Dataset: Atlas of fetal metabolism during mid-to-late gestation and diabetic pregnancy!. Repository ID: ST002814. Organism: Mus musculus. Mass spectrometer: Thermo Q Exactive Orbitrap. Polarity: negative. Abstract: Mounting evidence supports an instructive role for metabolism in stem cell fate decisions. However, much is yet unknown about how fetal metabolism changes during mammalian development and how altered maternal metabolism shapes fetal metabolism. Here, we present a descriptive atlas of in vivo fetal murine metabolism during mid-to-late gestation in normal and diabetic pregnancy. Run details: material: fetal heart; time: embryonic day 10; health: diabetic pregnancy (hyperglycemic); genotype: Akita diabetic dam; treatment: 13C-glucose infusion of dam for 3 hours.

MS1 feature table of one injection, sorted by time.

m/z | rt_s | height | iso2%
199.0143 | 337 | 6.6e4 | -
373.1021 | 337 | 3.8e4 | -
398.0547 | 337 | 3.7e4 | -
603.0163 | 337 | 3.4e4 | -
413.0470 | 337 | 2.9e4 | -
437.1697 | 337 | 2.9e4 | -
113.0347 | 337 | 2.8e4 | -
116.0872 | 337 | 2.6e4 | -
111.0078 | 337 | 2.3e4 | -
621.2142 | 337 | 2.3e4 | -
261.0063 | 337 | 2.3e4 | -
184.9950 | 337 | 2.3e4 | -
409.0752 | 337 | 2.3e4 | -
443.1078 | 341 | 2.4e5 | -
576.1640 | 341 | 1.9e5 | -
182.9889 | 341 | 1.3e5 | -
265.0100 | 341 | 1.2e5 | -
420.1282 | 341 | 8.6e4 | -
93.0441 | 341 | 8.1e4 | -
388.0820 | 341 | 7.1e4 | -
191.0902 | 341 | 5.3e4 | -
191.0471 | 341 | 5.3e4 | -
280.0691 | 341 | 5.3e4 | -
254.9956 | 341 | 5.1e4 | -
184.9875 | 341 | 4.1e4 | -
458.9670 | 341 | 3.2e4 | -
297.0151 | 341 | 3.0e4 | -
267.0515 | 341 | 2.9e4 | -
254.5721 | 341 | 2.9e4 | -
121.0428 | 341 | 2.6e4 | -
166.0224 | 341 | 2.5e4 | -
129.0575 | 341 | 2.4e4 | -
129.0340 | 341 | 2.4e4 | -
172.9978 | 341 | 2.3e4 | -
346.0347 | 341 | 2.2e4 | -
166.0768 | 341 | 2.2e4 | -
203.0557 | 341 | 1.9e4 | -
105.0547 | 341 | 1.9e4 | -
261.0002 | 341 | 1.8e4 | -
380.9892 | 344 | 1.7e5 | -
450.9808 | 344 | 1.5e5 | -
150.0414 | 344 | 1.3e5 | -
115.0027 | 344 | 1.2e5 | -
128.0708 | 344 | 7.8e4 | -
99.0076 | 344 | 6.9e4 | -
261.0127 | 344 | 6.2e4 | -
480.1146 | 344 | 6.1e4 | -
143.0454 | 344 | 5.6e4 | -
379.9929 | 344 | 5.5e4 | -
351.0716 | 344 | 5.4e4 | -
353.0414 | 344 | 4.2e4 | -
127.0755 | 344 | 4.1e4 | -
324.9938 | 344 | 2.8e4 | -
432.1077 | 344 | 2.7e4 | -
326.9845 | 344 | 2.5e4 | -
510.9601 | 344 | 2.4e4 | -
212.0928 | 344 | 2.3e4 | -
379.1014 | 344 | 2.0e4 | -
233.0780 | 347 | 1.3e5 | -
293.9977 | 347 | 1.2e5 | -
182.8967 | 347 | 1.1e5 | -
215.0560 | 347 | 7.5e4 | -
329.0884 | 347 | 4.6e4 | -
231.1238 | 347 | 3.8e4 | -
279.0991 | 347 | 3.7e4 | -
190.9480 | 347 | 3.6e4 | -
598.1465 | 347 | 2.9e4 | -
349.0911 | 347 | 2.8e4 | -
116.0742 | 347 | 2.3e4 | -
249.1499 | 347 | 2.3e4 | -
402.9711 | 347 | 1.9e4 | -
286.9919 | 347 | 1.8e4 | -
164.9545 | 347 | 1.8e4 | -
152.9951 | 350 | 3.2e5 | -
372.9713 | 350 | 3.1e5 | -
137.9858 | 350 | 1.4e5 | -
152.5339 | 350 | 1.1e5 | -
173.0562 | 350 | 1.1e5 | -
371.9749 | 350 | 8.4e4 | -
184.9676 | 350 | 7.0e4 | -
182.9746 | 350 | 4.5e4 | -
364.9855 | 350 | 3.9e4 | -
165.0762 | 350 | 3.5e4 | -
390.9821 | 350 | 3.4e4 | -
184.9521 | 350 | 3.3e4 | -
114.0501 | 350 | 3.3e4 | -
171.0408 | 350 | 3.2e4 | -
125.0963 | 350 | 2.8e4 | -
204.0301 | 350 | 2.5e4 | -
450.9490 | 350 | 2.2e4 | -
166.0610 | 350 | 2.0e4 | -
213.0017 | 350 | 2.0e4 | -
170.0818 | 350 | 1.9e4 | -
182.9429 | 350 | 1.8e4 | -
112.0395 | 350 | 1.4e4 | -
480.1409 | 353 | 2.5e5 | -
239.5669 | 353 | 2.1e5 | -
140.9855 | 353 | 1.2e5 | -
151.0254 | 353 | 8.6e4 | -
189.0763 | 353 | 8.0e4 | -
398.1008 | 353 | 7.6e4 | -
230.0106 | 353 | 6.9e4 | -
208.0282 | 353 | 4.8e4 | -
217.0717 | 353 | 4.8e4 | -
296.0740 | 353 | 4.0e4 | -
185.0565 | 353 | 3.9e4 | -
126.0023 | 353 | 3.2e4 | -
377.1419 | 353 | 2.7e4 | -
350.0410 | 353 | 2.7e4 | -
187.0357 | 353 | 2.3e4 | -
245.0670 | 353 | 2.2e4 | -
166.9568 | 353 | 1.9e4 | -
272.0194 | 353 | 1.9e4 | -
197.9576 | 353 | 1.7e4 | -
86.0237 | 353 | 1.6e4 | -
613.1551 | 353 | 1.3e4 | -
177.0401 | 356 | 1.1e5 | -
206.0465 | 356 | 8.9e4 | -
250.0370 | 356 | 8.3e4 | -
374.1034 | 356 | 8.2e4 | -
155.0110 | 356 | 6.4e4 | -
114.0680 | 356 | 6.4e4 | -
114.0593 | 356 | 5.1e4 | -
356.0927 | 356 | 5.0e4 | -
192.0876 | 356 | 4.0e4 | -
502.1232 | 356 | 3.4e4 | -
134.9723 | 356 | 3.0e4 | -
312.1031 | 356 | 2.7e4 | -
131.0705 | 356 | 2.4e4 | -
139.9981 | 356 | 2.3e4 | -
215.0472 | 356 | 2.1e4 | -
140.9773 | 356 | 2.0e4 | -
94.9826 | 356 | 1.7e4 | -
195.0409 | 356 | 1.7e4 | -
168.0773 | 359 | 2.0e5 | -
187.1084 | 359 | 9.8e4 | -
784.1515 | 359 | 8.0e4 | -
235.9538 | 359 | 7.6e4 | -
154.0477 | 359 | 3.7e4 | -
326.9615 | 359 | 3.4e4 | -
253.0197 | 359 | 3.4e4 | -
298.9140 | 359 | 3.3e4 | -
238.0310 | 359 | 2.7e4 | -
391.5719 | 359 | 2.7e4 | -
352.0651 | 359 | 2.3e4 | -
115.0521 | 359 | 2.2e4 | -
330.9979 | 359 | 2.1e4 | -
188.0240 | 359 | 2.1e4 | -
302.1363 | 359 | 2.1e4 | -
275.9358 | 359 | 1.7e4 | -
226.0721 | 359 | 1.6e4 | -
470.0093 | 359 | 1.5e4 | -
129.0134 | 359 | 1.3e4 | -
179.0346 | 362 | 3.0e5 | -
119.0341 | 362 | 2.4e5 | -
282.0849 | 362 | 1.2e5 | -
420.1452 | 362 | 8.2e4 | -
114.0415 | 362 | 7.8e4 | -
175.0721 | 362 | 6.0e4 | -
171.0770 | 362 | 5.1e4 | -
288.0218 | 362 | 4.8e4 | -
139.0062 | 362 | 4.8e4 | -
114.0701 | 362 | 4.7e4 | -
214.0719 | 362 | 3.7e4 | -
304.9814 | 362 | 3.6e4 | -
114.0385 | 362 | 3.3e4 | -
249.0620 | 362 | 3.3e4 | -
94.9816 | 362 | 3.3e4 | -
114.0586 | 362 | 3.2e4 | -
342.0436 | 362 | 3.1e4 | -
349.0078 | 362 | 2.9e4 | -
317.1123 | 362 | 2.9e4 | -
172.0461 | 362 | 2.8e4 | -
208.9927 | 362 | 2.3e4 | -
257.9250 | 362 | 2.2e4 | -
245.1035 | 362 | 2.2e4 | -
114.0605 | 362 | 2.0e4 | -
173.0200 | 362 | 2.0e4 | -
138.0301 | 362 | 1.8e4 | -
210.0438 | 362 | 1.8e4 | -
94.9764 | 362 | 1.7e4 | -
233.1031 | 362 | 1.7e4 | -
210.0805 | 362 | 1.7e4 | -
191.0669 | 362 | 1.3e4 | -
391.1553 | 365 | 2.9e5 | -
151.0604 | 365 | 2.2e5 | -
143.0342 | 365 | 9.3e4 | -
300.0400 | 365 | 8.8e4 | -
185.0814 | 365 | 7.7e4 | -
242.0417 | 365 | 7.4e4 | -
140.0709 | 365 | 7.4e4 | -
152.0207 | 365 | 7.1e4 | -
154.0251 | 365 | 6.5e4 | -
154.9466 | 365 | 6.2e4 | -
413.1370 | 365 | 5.8e4 | -
218.0224 | 365 | 4.0e4 | -
343.0639 | 365 | 3.5e4 | -
193.0505 | 365 | 3.5e4 | -
208.9347 | 365 | 3.4e4 | -
405.1051 | 365 | 3.3e4 | -
411.0907 | 365 | 3.3e4 | -
258.1827 | 365 | 3.2e4 | -
174.9542 | 365 | 3.0e4 | -
333.0127 | 365 | 2.7e4 | -
323.0114 | 365 | 2.5e4 | -
189.0039 | 365 | 2.5e4 | -
244.1193 | 365 | 2.3e4 | -
166.0303 | 365 | 2.3e4 | -
276.0550 | 365 | 2.2e4 | -
310.1302 | 365 | 2.0e4 | -
174.0403 | 365 | 2.0e4 | -
142.0138 | 365 | 1.9e4 | -
141.0913 | 365 | 1.9e4 | -
110.0350 | 365 | 1.7e4 | -
342.1201 | 365 | 1.5e4 | -
128.0093 | 369 | 2.6e5 | -
383.1231 | 369 | 2.6e5 | -
170.9964 | 369 | 2.3e5 | -
215.0924 | 369 | 1.2e5 | -
131.0453 | 369 | 1.0e5 | -
212.0232 | 369 | 8.7e4 | -
173.9571 | 369 | 4.6e4 | -
399.0970 | 369 | 4.1e4 | -
298.0608 | 369 | 3.3e4 | -
305.0119 | 369 | 3.3e4 | -
436.1234 | 369 | 2.8e4 | -
163.0395 | 369 | 2.3e4 | -
216.0875 | 369 | 2.2e4 | -
236.0242 | 369 | 1.8e4 | -
246.1099 | 369 | 1.8e4 | -
362.1366 | 369 | 1.5e4 | -
341.1722 | 372 | 3.4e5 | -
270.0659 | 372 | 1.4e5 | -
363.1544 | 372 | 9.2e4 | -
88.0393 | 372 | 8.5e4 | -
120.0657 | 372 | 7.5e4 | -
182.9389 | 372 | 7.1e4 | -
339.1925 | 372 | 4.4e4 | -
145.0611 | 372 | 4.3e4 | -
205.0826 | 372 | 4.3e4 | -
304.0809 | 372 | 4.1e4 | -
522.2461 | 372 | 4.1e4 | -
552.2605 | 372 | 4.0e4 | -
162.0401 | 372 | 3.9e4 | -
544.2286 | 372 | 3.5e4 | -
326.0628 | 372 | 2.6e4 | -
154.0138 | 372 | 2.6e4 | -
242.1149 | 372 | 2.4e4 | -
247.0826 | 372 | 2.3e4 | -
174.0769 | 372 | 2.2e4 | -
263.0776 | 372 | 1.9e4 | -
140.0015 | 372 | 1.8e4 | -
229.0483 | 375 | 2.0e5 | -
252.1093 | 375 | 1.9e5 | -
155.0203 | 375 | 1.1e5 | -
283.0303 | 375 | 7.8e4 | -
277.0868 | 375 | 7.5e4 | -
323.0989 | 375 | 7.4e4 | -
336.0608 | 375 | 6.4e4 | -
502.2776 | 375 | 4.9e4 | -
135.0701 | 375 | 4.6e4 | -
362.0784 | 375 | 4.4e4 | -
159.0768 | 375 | 3.8e4 | -
295.0846 | 375 | 3.3e4 | -
361.0562 | 375 | 2.4e4 | -
180.5348 | 375 | 2.4e4 | -
361.1750 | 375 | 2.0e4 | -
369.0991 | 375 | 1.8e4 | -
193.0715 | 375 | 1.8e4 | -
132.0294 | 379 | 1.6e5 | -
220.1190 | 379 | 1.6e5 | -
417.1524 | 379 | 1.3e5 | -
73.0284 | 379 | 1.2e5 | -
262.1302 | 379 | 1.1e5 | -
158.1180 | 379 | 9.5e4 | -
327.1600 | 379 | 9.2e4 | -
99.0441 | 379 | 8.2e4 | -
135.0115 | 379 | 7.5e4 | -
203.1036 | 379 | 6.6e4 | -
171.9996 | 379 | 6.5e4 | -
183.0270 | 379 | 5.7e4 | -
167.0126 | 379 | 5.5e4 | -
205.0714 | 379 | 5.2e4 | -
383.2040 | 379 | 4.8e4 | -
83.0127 | 379 | 4.2e4 | -
169.0499 | 379 | 4.1e4 | -
199.1085 | 379 | 4.1e4 | -
178.1082 | 379 | 4.0e4 | -
348.0876 | 379 | 3.9e4 | -
182.9806 | 379 | 3.7e4 | -
204.0878 | 379 | 3.5e4 | -
201.0877 | 379 | 3.2e4 | -
206.1029 | 379 | 3.1e4 | -
241.0944 | 379 | 2.7e4 | -
282.0342 | 379 | 2.0e4 | -
254.0897 | 379 | 2.0e4 | -
113.0599 | 379 | 1.8e4 | -
144.1022 | 379 | 1.7e4 | -
356.1205 | 379 | 1.6e4 | -
574.2427 | 379 | 1.5e4 | -
164.0381 | 382 | 3.0e5 | -
138.0391 | 382 | 2.6e5 | -
76.9689 | 382 | 1.4e5 | -
141.0161 | 382 | 1.4e5 | -
155.9931 | 382 | 1.0e5 | -
185.0063 | 382 | 9.7e4 | -
135.0464 | 382 | 8.0e4 | -
160.0972 | 382 | 7.3e4 | -
243.0277 | 382 | 6.0e4 | -
338.0044 | 382 | 5.1e4 | -
225.0380 | 382 | 5.0e4 | -
360.1308 | 382 | 4.5e4 | -
416.1418 | 382 | 3.1e4 | -
198.0767 | 382 | 3.0e4 | -
94.9550 | 382 | 2.9e4 | -
243.0876 | 382 | 2.6e4 | -
174.9917 | 382 | 2.0e4 | -
97.0261 | 382 | 2.0e4 | -
110.0238 | 382 | 2.0e4 | -
304.1020 | 382 | 1.9e4 | -
184.9265 | 382 | 1.9e4 | -
325.1445 | 382 | 1.8e4 | -
93.0167 | 382 | 1.5e4 | -
130.0137 | 382 | 1.5e4 | -
236.0777 | 385 | 2.5e5 | -
203.0923 | 385 | 1.6e5 | -
410.1786 | 385 | 9.7e4 | -
96.9764 | 385 | 9.5e4 | -
401.1241 | 385 | 9.2e4 | -
361.0077 | 385 | 8.1e4 | -
299.0737 | 385 | 7.2e4 | -
134.9883 | 385 | 6.9e4 | -
347.0589 | 385 | 5.2e4 | -
159.0404 | 385 | 5.2e4 | -
353.1572 | 385 | 4.7e4 | -
344.1024 | 385 | 4.4e4 | -
166.0174 | 385 | 3.9e4 | -
406.1838 | 385 | 3.8e4 | -
224.0564 | 385 | 3.7e4 | -
218.0670 | 385 | 3.5e4 | -
224.9992 | 385 | 3.3e4 | -
290.0691 | 385 | 3.1e4 | -
428.1044 | 385 | 2.5e4 | -
418.0293 | 385 | 2.5e4 | -
158.0453 | 385 | 2.2e4 | -
349.1620 | 385 | 2.1e4 | -
420.0270 | 385 | 2.0e4 | -
160.9488 | 385 | 1.9e4 | -
372.1153 | 388 | 3.5e5 | -
362.1034 | 388 | 2.3e5 | -
315.0937 | 388 | 1.7e5 | 13
111.0190 | 388 | 1.6e5 | -
245.1145 | 388 | 1.3e5 | -
88.0029 | 388 | 4.6e4 | -
135.0336 | 388 | 4.3e4 | -
383.1143 | 388 | 3.7e4 | -
211.0393 | 388 | 3.6e4 | -
156.9426 | 388 | 3.3e4 | -
195.0746 | 388 | 3.1e4 | -
175.0609 | 388 | 3.0e4 | -
213.0776 | 388 | 2.9e4 | -
242.0517 | 388 | 2.6e4 | -
321.1140 | 388 | 2.5e4 | -
253.0932 | 388 | 2.4e4 | -
328.9257 | 388 | 2.1e4 | -
160.0608 | 388 | 1.9e4 | -
360.0114 | 388 | 1.8e4 | -
281.0883 | 388 | 1.8e4 | -
296.1354 | 388 | 1.6e4 | -
103.0027 | 391 | 3.2e5 | -
100.9846 | 391 | 3.1e5 | -
102.0550 | 391 | 2.1e5 | -
190.0142 | 391 | 2.1e5 | -
323.0795 | 391 | 1.2e5 | -
400.1101 | 391 | 5.9e4 | -
122.9666 | 391 | 5.9e4 | -
370.0997 | 391 | 4.5e4 | -
217.1081 | 391 | 4.5e4 | -
185.0274 | 391 | 4.3e4 | -
182.9466 | 391 | 3.9e4 | -
343.0888 | 391 | 3.4e4 | -
322.0829 | 391 | 3.1e4 | -
207.0509 | 391 | 3.0e4 | -
194.9398 | 391 | 2.7e4 | -
322.1147 | 391 | 2.6e4 | -
204.0515 | 391 | 2.1e4 | -
166.0655 | 391 | 1.9e4 | -
94.9826 | 391 | 1.9e4 | -
166.9567 | 391 | 1.7e4 | -
236.1739 | 391 | 1.4e4 | -
308.9957 | 395 | 2.4e5 | -
334.9920 | 395 | 1.6e5 | 29
267.0256 | 395 | 6.4e4 | -
207.0295 | 395 | 6.0e4 | -
157.0110 | 395 | 5.4e4 | -
482.1286 | 395 | 4.9e4 | -
123.9012 | 395 | 4.2e4 | -
333.9958 | 395 | 3.8e4 | -
94.9920 | 395 | 3.4e4 | -
182.9825 | 395 | 3.0e4 | -
